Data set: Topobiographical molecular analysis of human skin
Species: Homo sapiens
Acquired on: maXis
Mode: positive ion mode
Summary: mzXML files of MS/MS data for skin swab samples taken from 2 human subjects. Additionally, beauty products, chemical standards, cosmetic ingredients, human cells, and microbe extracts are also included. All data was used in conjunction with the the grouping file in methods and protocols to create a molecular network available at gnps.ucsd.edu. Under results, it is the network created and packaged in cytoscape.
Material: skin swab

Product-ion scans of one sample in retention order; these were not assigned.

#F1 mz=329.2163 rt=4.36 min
105.032 (158)
105.069 (82)
109.098 (132)
111.080 (67)
112.043 (70)
119.061 (62)
121.096 (120)
124.997 (67)
137.116 (70)
139.112 (173)
147.112 (67)
149.058 (1000)
149.094 (79)
151.104 (70)
155.106 (284)
156.106 (82)
157.119 (369)
158.127 (73)
173.118 (82)
179.105 (97)
189.127 (67)
191.104 (88)
205.119 (65)
208.106 (88)
211.129 (65)
244.020 (70)
275.201 (276)
277.174 (70)
283.083 (73)
288.096 (82)
291.196 (106)
293.209 (399)
294.216 (235)
311.223 (223)
312.223 (164)
327.080 (132)

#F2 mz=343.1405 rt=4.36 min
105.032 (428)
106.036 (67)
121.100 (33)
123.077 (42)
128.072 (41)
145.117 (31)
149.057 (67)
157.121 (31)
163.073 (1000)
164.075 (172)
171.101 (46)
173.110 (34)
179.104 (33)
183.115 (34)
189.109 (33)
195.132 (34)
211.128 (33)
217.034 (39)
219.126 (34)
252.105 (33)
255.068 (33)
255.091 (37)
261.105 (31)
263.193 (33)
271.208 (39)
275.194 (37)
285.084 (42)
289.214 (37)
293.207 (36)
308.174 (36)
309.208 (33)
311.216 (34)
321.043 (33)
323.080 (33)
325.193 (55)
341.096 (57)

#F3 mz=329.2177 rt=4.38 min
91.051 (75)
97.064 (68)
105.032 (384)
105.053 (82)
105.072 (68)
109.065 (78)
116.996 (75)
121.100 (75)
135.121 (68)
141.123 (78)
147.114 (89)
149.059 (1000)
155.083 (85)
155.106 (82)
161.097 (68)
161.132 (85)
169.090 (82)
173.121 (100)
177.130 (75)
179.078 (89)
188.172 (89)
193.127 (75)
217.080 (82)
231.057 (71)
247.083 (75)
255.053 (78)
273.184 (75)
275.201 (114)
283.086 (128)
291.193 (132)
293.170 (82)
293.205 (206)
295.189 (110)
309.146 (164)
311.217 (93)
314.247 (71)

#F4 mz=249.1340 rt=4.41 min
99.079 (220)
121.061 (193)
125.095 (220)
126.044 (238)
133.090 (211)
157.013 (193)
157.045 (211)
176.113 (257)
184.995 (220)
191.179 (193)
196.095 (174)
201.071 (193)
210.150 (238)
247.128 (1000)

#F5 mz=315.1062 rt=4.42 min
89.941 (41)
105.032 (287)
106.037 (44)
133.097 (43)
147.018 (46)
149.057 (1000)
150.060 (235)
151.066 (52)
163.076 (46)
169.080 (41)
177.090 (44)
189.068 (44)
191.111 (37)
197.009 (35)
219.085 (48)
221.079 (63)
239.098 (48)
244.076 (35)
245.065 (37)
245.142 (39)
247.117 (43)
251.282 (35)
257.089 (54)
261.147 (37)
277.176 (37)
279.196 (44)
289.174 (37)
313.160 (100)

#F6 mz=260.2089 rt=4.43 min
88.071 (198)
106.085 (1000)
133.063 (171)
155.137 (198)
185.117 (216)
187.094 (225)
194.073 (171)
199.136 (171)
199.166 (549)
200.171 (360)
205.122 (225)
225.183 (180)
231.126 (189)
238.109 (225)
241.156 (198)
242.210 (288)
243.219 (378)
258.249 (180)

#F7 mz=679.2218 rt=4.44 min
111.069 (51)
141.067 (51)
141.091 (51)
144.087 (49)
147.042 (71)
157.062 (53)
191.106 (49)
197.118 (57)
200.096 (53)
206.777 (59)
209.142 (49)
222.003 (49)
232.124 (63)
242.139 (53)
263.098 (51)
272.713 (57)
287.176 (51)
291.182 (63)
307.841 (53)
323.845 (57)
337.103 (697)
337.157 (51)
337.199 (77)
338.106 (114)
342.169 (55)
353.242 (51)
365.024 (51)
365.135 (1000)
366.135 (324)
367.152 (79)
374.224 (57)
429.256 (51)
438.228 (53)
501.287 (55)
572.690 (53)
584.128 (61)

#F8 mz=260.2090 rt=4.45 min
88.073 (56)
96.043 (62)
97.060 (87)
106.085 (1000)
107.085 (136)
113.058 (93)
135.080 (77)
139.073 (81)
155.063 (81)
160.054 (62)
174.155 (68)
175.078 (62)
183.096 (74)
190.064 (59)
196.073 (81)
199.167 (563)
200.173 (108)
203.060 (74)
216.065 (68)
219.053 (71)
227.158 (96)
237.095 (59)
242.211 (93)
249.043 (62)
254.088 (81)
257.095 (74)
258.139 (71)

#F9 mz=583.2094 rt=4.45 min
102.066 (355)
109.061 (303)
123.081 (421)
124.078 (671)
125.106 (303)
133.084 (776)
146.088 (342)
155.090 (303)
159.121 (408)
177.106 (1000)
178.113 (513)
188.100 (579)
209.111 (316)
210.110 (368)
215.177 (303)
219.133 (342)
231.117 (329)
235.789 (395)
265.168 (329)
273.104 (316)
287.169 (342)
291.124 (382)
319.811 (368)
345.160 (303)
350.874 (329)
351.168 (316)
365.236 (303)
381.190 (355)
404.189 (303)
414.146 (303)
461.183 (329)
523.208 (618)
524.220 (368)
580.341 (382)
581.289 (566)
581.359 (829)

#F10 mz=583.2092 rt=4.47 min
102.070 (571)
109.063 (464)
113.096 (446)
115.052 (500)
117.067 (1000)
133.082 (1000)
143.083 (893)
144.069 (429)
146.091 (429)
155.095 (429)
159.080 (429)
161.115 (446)
163.051 (446)
168.105 (679)
177.117 (768)
179.080 (429)
209.122 (554)
221.140 (786)
223.082 (464)
229.804 (482)
231.111 (464)
245.183 (482)
255.119 (446)
261.116 (679)
267.155 (446)
291.153 (518)
311.165 (446)
343.107 (518)
349.194 (643)
375.213 (679)
379.250 (446)
461.781 (446)
476.113 (446)
523.220 (875)
581.220 (482)
581.294 (607)

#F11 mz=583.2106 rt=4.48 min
107.083 (328)
131.087 (358)
133.084 (418)
143.079 (373)
147.051 (328)
157.105 (403)
159.120 (328)
194.195 (343)
195.013 (343)
199.133 (328)
208.137 (403)
209.073 (343)
212.129 (328)
225.091 (328)
231.057 (403)
239.110 (328)
245.133 (358)
261.111 (1000)
269.110 (373)
321.007 (343)
337.103 (418)
339.665 (477)
343.197 (328)
363.184 (328)
365.191 (388)
368.225 (328)
373.182 (328)
381.202 (403)
424.175 (343)
424.704 (403)
455.183 (343)
523.207 (642)
526.529 (343)
527.364 (358)
571.283 (403)
581.362 (522)

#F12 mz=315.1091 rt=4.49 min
105.032 (359)
111.080 (53)
127.111 (46)
139.114 (46)
149.058 (1000)
149.113 (55)
150.060 (223)
150.980 (55)
157.042 (44)
163.077 (99)
165.121 (44)
177.087 (145)
183.136 (53)
195.099 (46)
197.157 (48)
215.174 (48)
235.170 (51)
236.165 (48)
239.156 (55)
255.113 (48)
257.105 (44)
261.186 (34)
263.201 (48)
271.136 (55)
277.217 (71)
277.266 (51)
280.067 (57)
282.164 (51)
283.093 (64)
295.231 (55)
303.139 (57)
311.114 (46)
313.158 (103)
313.197 (46)

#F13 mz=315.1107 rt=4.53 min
99.079 (39)
105.032 (266)
106.034 (69)
107.047 (39)
109.104 (33)
128.059 (33)
130.092 (33)
139.032 (33)
147.112 (38)
149.058 (1000)
150.060 (131)
155.103 (34)
163.073 (64)
164.073 (39)
166.066 (33)
175.114 (36)
177.092 (93)
177.160 (31)
179.107 (44)
209.096 (38)
213.109 (39)
221.115 (33)
235.024 (34)
243.105 (31)
250.155 (34)
263.200 (36)
268.230 (31)
275.161 (52)
277.054 (39)
277.218 (38)
279.203 (57)
285.064 (33)
286.031 (34)
295.230 (34)
298.192 (36)
313.161 (54)

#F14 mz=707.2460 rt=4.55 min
119.050 (71)
124.968 (58)
125.062 (66)
129.069 (63)
133.064 (66)
223.159 (76)
229.142 (63)
233.168 (81)
235.149 (63)
243.065 (60)
248.137 (55)
251.159 (63)
273.160 (55)
331.685 (58)
343.116 (60)
365.135 (1000)
365.271 (115)
366.136 (228)
367.140 (81)
379.237 (63)
383.243 (63)
403.242 (89)
409.080 (63)
423.193 (58)
430.158 (58)
449.213 (68)
453.251 (68)
483.296 (63)
499.154 (63)
505.757 (58)
515.316 (58)
516.730 (63)
562.257 (58)
579.816 (66)
615.394 (60)
703.950 (73)

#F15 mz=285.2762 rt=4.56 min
107.048 (70)
113.059 (173)
117.089 (70)
118.005 (74)
121.105 (116)
125.093 (92)
139.109 (81)
153.123 (67)
157.953 (67)
171.032 (67)
178.097 (74)
181.159 (81)
183.136 (70)
187.147 (67)
191.121 (95)
194.156 (74)
199.203 (70)
200.133 (95)
201.080 (67)
201.149 (70)
206.077 (67)
209.059 (74)
211.154 (70)
224.021 (92)
224.123 (81)
225.109 (67)
240.230 (1000)
241.231 (116)
242.239 (63)
248.852 (70)
251.146 (99)
258.097 (77)
261.185 (70)
266.170 (81)
268.269 (99)
276.079 (77)

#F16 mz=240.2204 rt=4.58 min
105.031 (292)
106.037 (50)
109.099 (52)
114.092 (47)
117.067 (72)
117.091 (55)
148.075 (50)
163.074 (1000)
164.077 (237)
179.146 (67)
179.981 (47)
180.053 (60)
183.062 (45)
183.175 (60)
187.020 (60)
187.116 (65)
191.105 (55)
210.121 (60)
212.135 (52)
223.165 (65)
227.130 (50)

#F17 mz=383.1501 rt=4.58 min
111.040 (328)
121.098 (1000)
125.097 (312)
131.080 (375)
141.062 (453)
141.114 (469)
147.109 (297)
153.037 (328)
155.103 (312)
167.143 (297)
171.078 (312)
179.001 (406)
179.142 (344)
193.077 (375)
193.133 (312)
222.148 (344)
225.118 (328)
233.144 (344)
237.135 (375)
241.199 (312)
263.120 (875)
295.168 (297)
318.132 (344)
323.142 (703)
324.144 (562)
329.169 (312)
336.168 (406)
359.235 (328)
363.286 (312)
367.196 (406)
375.683 (375)
381.181 (297)
381.256 (266)

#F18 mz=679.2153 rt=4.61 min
105.068 (39)
117.067 (43)
119.092 (44)
123.113 (41)
127.109 (46)
153.091 (39)
177.101 (41)
187.075 (39)
211.059 (43)
243.114 (39)
282.057 (39)
294.107 (39)
304.175 (41)
326.182 (39)
333.204 (61)
335.035 (39)
335.173 (41)
336.215 (43)
337.100 (454)
338.107 (90)
338.959 (39)
365.133 (1000)
366.139 (255)
366.210 (43)
367.136 (39)
385.999 (48)
407.036 (43)
410.919 (39)
416.739 (51)
441.207 (39)
520.043 (43)
528.556 (39)
564.673 (39)
620.682 (51)
627.074 (46)
660.363 (63)

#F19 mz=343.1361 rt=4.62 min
99.005 (42)
105.032 (435)
106.034 (43)
113.092 (34)
115.052 (40)
117.074 (42)
123.080 (37)
131.050 (35)
136.050 (37)
143.067 (34)
144.070 (35)
145.098 (40)
148.986 (34)
163.073 (1000)
164.076 (52)
165.124 (52)
166.081 (35)
208.143 (32)
211.096 (32)
217.153 (34)
223.127 (60)
228.150 (35)
240.231 (407)
241.234 (74)
243.127 (50)
244.113 (50)
248.240 (37)
253.059 (39)
263.075 (35)
277.183 (35)
279.186 (37)
288.086 (39)
309.206 (63)
310.123 (43)
316.146 (35)
327.074 (37)

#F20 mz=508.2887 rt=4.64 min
101.059 (109)
109.101 (34)
111.043 (230)
129.054 (49)
147.068 (36)
201.110 (233)
202.112 (63)
265.116 (42)
273.167 (1000)
274.170 (153)
275.175 (79)
291.178 (40)
401.214 (784)
402.216 (219)
403.222 (53)
473.272 (948)
474.276 (142)
475.276 (93)
491.286 (99)
492.285 (44)

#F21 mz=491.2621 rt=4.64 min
101.059 (100)
111.042 (161)
129.052 (53)
201.110 (277)
245.135 (31)
273.168 (1000)
274.168 (161)
291.177 (50)
401.214 (831)
402.216 (128)
403.219 (43)
473.272 (457)
474.275 (154)
475.280 (31)

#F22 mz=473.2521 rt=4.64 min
101.059 (145)
109.098 (60)
109.133 (58)
111.043 (308)
123.082 (55)
129.053 (75)
137.093 (55)
137.128 (60)
183.099 (55)
201.111 (451)
202.115 (63)
216.109 (68)
227.127 (118)
237.147 (60)
246.134 (58)
255.156 (173)
261.108 (88)
265.115 (103)
273.111 (55)
273.173 (73)
283.153 (58)
283.204 (60)
294.114 (55)
307.190 (58)
314.141 (55)
325.217 (55)
327.212 (95)
353.257 (68)
401.215 (1000)
402.217 (130)
403.221 (113)
419.262 (85)
453.246 (133)
455.267 (78)
470.525 (60)
471.281 (60)

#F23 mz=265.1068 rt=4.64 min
93.010 (426)
105.027 (447)
123.013 (596)
127.003 (490)
129.022 (490)
135.077 (468)
137.132 (660)
138.042 (447)
147.114 (468)
151.068 (490)
159.029 (490)
160.031 (511)
161.092 (468)
167.004 (872)
183.066 (511)
185.011 (1000)
186.010 (511)
193.011 (468)
196.089 (490)
201.107 (511)
202.066 (617)
203.022 (766)
209.114 (468)
215.166 (447)
221.908 (617)
223.103 (638)
225.097 (447)
228.997 (553)
229.093 (553)
238.088 (511)
241.134 (468)
249.112 (532)
249.188 (596)
257.067 (766)
259.139 (511)
263.114 (468)

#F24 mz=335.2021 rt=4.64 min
105.031 (373)
106.034 (824)
116.998 (392)
133.104 (530)
141.119 (451)
142.077 (373)
149.059 (863)
150.060 (1000)
151.147 (451)
153.086 (432)
163.041 (471)
171.136 (549)
178.166 (471)
219.129 (451)
231.117 (392)
234.107 (510)
241.032 (373)
267.098 (471)
275.079 (432)
283.093 (412)
287.749 (373)
291.158 (490)
293.970 (392)
295.042 (373)
297.238 (275)
311.098 (392)
317.214 (432)
319.282 (392)
327.045 (373)
333.199 (667)

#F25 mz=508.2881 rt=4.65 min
101.058 (179)
111.042 (132)
119.084 (30)
129.054 (52)
147.060 (39)
178.998 (45)
183.096 (42)
201.111 (248)
257.121 (50)
273.167 (642)
274.170 (120)
275.165 (30)
347.148 (30)
401.214 (1000)
402.216 (136)
449.184 (35)
473.272 (659)
474.273 (239)
475.283 (67)
491.282 (170)
492.289 (38)
493.302 (33)
505.278 (48)
508.296 (36)

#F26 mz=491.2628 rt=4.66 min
101.059 (71)
111.042 (184)
129.056 (85)
134.962 (39)
165.084 (41)
167.102 (39)
173.097 (55)
176.937 (39)
183.097 (41)
184.112 (41)
201.111 (389)
202.114 (43)
209.042 (43)
225.109 (45)
227.130 (43)
273.167 (1000)
274.168 (137)
291.179 (39)
311.114 (43)
313.201 (45)
336.135 (45)
337.193 (41)
385.134 (43)
394.037 (41)
401.214 (891)
402.219 (274)
403.218 (98)
427.326 (41)
438.320 (49)
453.331 (53)
473.271 (430)
474.272 (195)
475.274 (56)
476.270 (45)
488.304 (77)
489.696 (49)

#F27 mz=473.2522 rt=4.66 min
101.062 (483)
111.040 (500)
113.045 (328)
123.080 (362)
129.055 (414)
133.100 (328)
137.025 (483)
137.097 (328)
139.107 (379)
153.054 (431)
155.085 (431)
160.994 (414)
189.123 (345)
213.155 (362)
237.147 (396)
243.214 (345)
255.154 (362)
258.139 (362)
261.107 (1000)
263.111 (345)
265.123 (414)
269.176 (431)
273.163 (552)
285.151 (431)
296.136 (379)
303.134 (379)
340.069 (414)
347.359 (396)
358.836 (362)
365.183 (414)
381.231 (431)
401.214 (879)
443.199 (465)
463.184 (362)
466.978 (345)
471.328 (396)

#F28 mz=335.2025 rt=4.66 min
105.032 (471)
106.036 (314)
127.109 (629)
139.074 (386)
149.059 (300)
150.061 (1000)
171.138 (300)
185.133 (271)
197.015 (343)
209.048 (271)
223.091 (271)
226.091 (343)
235.133 (357)
245.081 (300)
270.129 (357)
301.276 (300)
313.060 (314)
317.199 (186)
318.175 (414)
319.227 (214)
333.149 (271)
333.202 (543)
333.239 (300)
333.309 (543)
333.334 (400)

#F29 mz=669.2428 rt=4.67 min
77.955 (625)
95.050 (675)
110.032 (600)
129.069 (575)
134.067 (600)
143.087 (1000)
154.073 (600)
157.097 (650)
170.112 (600)
184.123 (575)
190.023 (575)
191.083 (575)
205.091 (775)
219.097 (625)
237.149 (650)
281.173 (775)
307.194 (575)
317.083 (600)
336.194 (625)
353.192 (875)
356.156 (625)
365.147 (575)
369.210 (675)
397.728 (625)
403.246 (600)
407.240 (600)
414.227 (600)
430.022 (625)
489.198 (725)
523.199 (600)
526.921 (675)
555.025 (675)
580.645 (775)
609.252 (750)
667.269 (600)
667.356 (750)

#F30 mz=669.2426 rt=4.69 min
105.067 (860)
115.050 (359)
119.080 (438)
128.061 (563)
131.085 (719)
135.077 (422)
141.068 (1000)
146.105 (406)
163.076 (422)
167.007 (375)
169.102 (359)
170.102 (469)
173.128 (406)
227.141 (563)
257.835 (359)
279.150 (359)
293.088 (391)
307.196 (516)
310.287 (375)
343.172 (453)
365.131 (532)
369.168 (547)
393.981 (516)
417.905 (438)
488.263 (375)
495.271 (422)
529.256 (422)
529.315 (625)
532.605 (375)
547.230 (422)
558.125 (453)
563.587 (391)
586.090 (375)
589.865 (391)
609.247 (406)
657.316 (469)

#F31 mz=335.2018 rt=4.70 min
105.033 (327)
105.069 (397)
106.065 (327)
107.072 (466)
111.111 (327)
115.052 (379)
132.079 (362)
149.057 (638)
150.061 (1000)
165.127 (362)
173.021 (345)
184.139 (362)
190.056 (362)
194.084 (397)
195.091 (327)
209.073 (345)
217.095 (397)
223.097 (310)
227.127 (397)
237.098 (466)
253.088 (414)
253.164 (431)
255.142 (414)
257.194 (397)
271.083 (414)
271.107 (431)
274.087 (327)
296.033 (466)
318.309 (327)
319.218 (241)
327.124 (362)
333.202 (983)

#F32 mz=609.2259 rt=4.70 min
115.056 (512)
116.058 (488)
128.063 (721)
137.094 (558)
143.079 (488)
147.027 (488)
155.043 (512)
160.996 (512)
163.072 (837)
166.081 (558)
168.096 (488)
179.001 (512)
209.048 (558)
209.151 (605)
221.132 (558)
227.129 (558)
239.196 (605)
250.127 (605)
257.108 (512)
267.147 (605)
344.250 (488)
365.132 (861)
367.139 (535)
387.137 (488)
403.238 (512)
418.145 (628)
420.237 (558)
437.261 (535)
495.255 (512)
499.992 (512)
509.201 (535)
548.161 (535)
563.238 (628)
565.094 (512)
593.262 (605)
607.309 (1000)

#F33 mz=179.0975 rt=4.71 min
92.964 (163)
96.961 (202)
103.052 (163)
105.032 (667)
111.042 (171)
113.962 (225)
116.060 (147)
118.076 (116)
123.041 (481)
123.963 (186)
130.060 (163)
135.948 (178)
140.023 (155)
141.053 (155)
147.039 (163)
149.057 (202)
151.076 (155)
161.095 (1000)
162.094 (202)
163.105 (116)
163.127 (194)
170.048 (194)
171.028 (171)
177.085 (302)
177.162 (186)

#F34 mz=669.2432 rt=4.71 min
105.070 (1000)
113.058 (705)
115.058 (636)
125.057 (523)
128.062 (818)
131.082 (636)
133.084 (614)
143.082 (705)
152.063 (591)
154.073 (523)
155.085 (636)
163.074 (614)
169.102 (659)
181.103 (682)
197.140 (636)
209.129 (818)
213.115 (591)
219.109 (545)
227.138 (818)
228.142 (523)
229.073 (523)
243.143 (568)
275.155 (568)
284.094 (591)
288.288 (750)
309.135 (568)
315.188 (682)
337.104 (886)
369.172 (818)
409.204 (568)
450.457 (568)
583.359 (682)
609.249 (795)
618.698 (591)
619.291 (545)
667.322 (841)

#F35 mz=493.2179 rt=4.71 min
115.054 (666)
119.085 (666)
120.044 (639)
130.071 (611)
137.097 (583)
155.061 (555)
156.097 (722)
160.983 (639)
173.094 (833)
174.132 (555)
179.103 (611)
180.002 (639)
182.099 (777)
222.160 (555)
231.030 (583)
251.206 (639)
253.069 (639)
271.083 (1000)
271.202 (555)
273.097 (777)
301.052 (555)
316.114 (750)
341.203 (722)
356.163 (666)
363.172 (583)
365.252 (666)
368.141 (694)
375.213 (583)
402.204 (611)
408.007 (639)
429.107 (583)
471.297 (583)
473.968 (833)
477.264 (694)
490.298 (945)
491.297 (666)

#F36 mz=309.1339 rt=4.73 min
91.052 (216)
105.066 (224)
107.047 (353)
107.085 (293)
115.057 (216)
117.065 (293)
123.042 (216)
128.059 (353)
131.075 (310)
133.066 (224)
136.084 (405)
137.058 (1000)
147.082 (362)
149.058 (250)
161.058 (957)
162.064 (604)
169.059 (310)
175.072 (345)
178.077 (233)
179.081 (327)
189.084 (241)
205.063 (284)
206.067 (310)
215.107 (302)
217.063 (250)
229.084 (336)
235.073 (423)
235.113 (224)
239.098 (224)
249.101 (224)
267.099 (302)
275.198 (302)
277.117 (543)
291.194 (397)
291.749 (241)
293.207 (345)

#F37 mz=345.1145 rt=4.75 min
105.032 (281)
106.033 (72)
163.073 (1000)
164.076 (120)
165.077 (34)
177.091 (53)
283.154 (39)

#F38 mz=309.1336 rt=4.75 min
102.044 (241)
103.053 (380)
105.069 (295)
107.047 (368)
115.053 (603)
128.060 (235)
131.046 (410)
133.063 (789)
137.059 (343)
141.070 (247)
146.032 (247)
147.042 (343)
147.079 (301)
153.069 (253)
157.063 (380)
161.059 (783)
162.065 (1000)
163.073 (506)
164.075 (253)
170.068 (331)
178.074 (289)
179.078 (319)
185.093 (349)
203.104 (259)
207.077 (295)
215.083 (259)
215.100 (380)
216.116 (313)
229.085 (307)
235.072 (819)
236.078 (349)
255.099 (326)
267.099 (747)
277.121 (494)
281.152 (295)
291.187 (482)

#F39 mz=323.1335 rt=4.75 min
104.970 (34)
105.032 (135)
106.035 (35)
123.043 (60)
147.080 (50)
151.073 (34)
161.057 (34)
177.089 (1000)
178.091 (105)
191.108 (52)
201.111 (158)
202.118 (51)
218.065 (38)
221.221 (31)
229.109 (40)
263.736 (32)
277.174 (39)
284.282 (31)
285.273 (48)
289.179 (40)
321.111 (39)
321.145 (44)

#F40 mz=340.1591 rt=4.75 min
91.051 (40)
105.032 (517)
106.035 (54)
123.042 (52)
123.078 (46)
129.053 (42)
144.089 (46)
147.112 (70)
163.073 (445)
164.078 (48)
171.037 (58)
171.078 (42)
173.058 (42)
177.089 (1000)
178.093 (312)
195.098 (89)
201.109 (133)
202.084 (40)
202.117 (44)
207.135 (42)
212.123 (44)
213.158 (42)
215.020 (42)
231.072 (48)
240.228 (44)
277.180 (48)
279.050 (42)
279.093 (52)
286.872 (48)
289.184 (72)
289.222 (46)
323.080 (44)
329.130 (46)
332.163 (42)
337.101 (66)
338.106 (441)
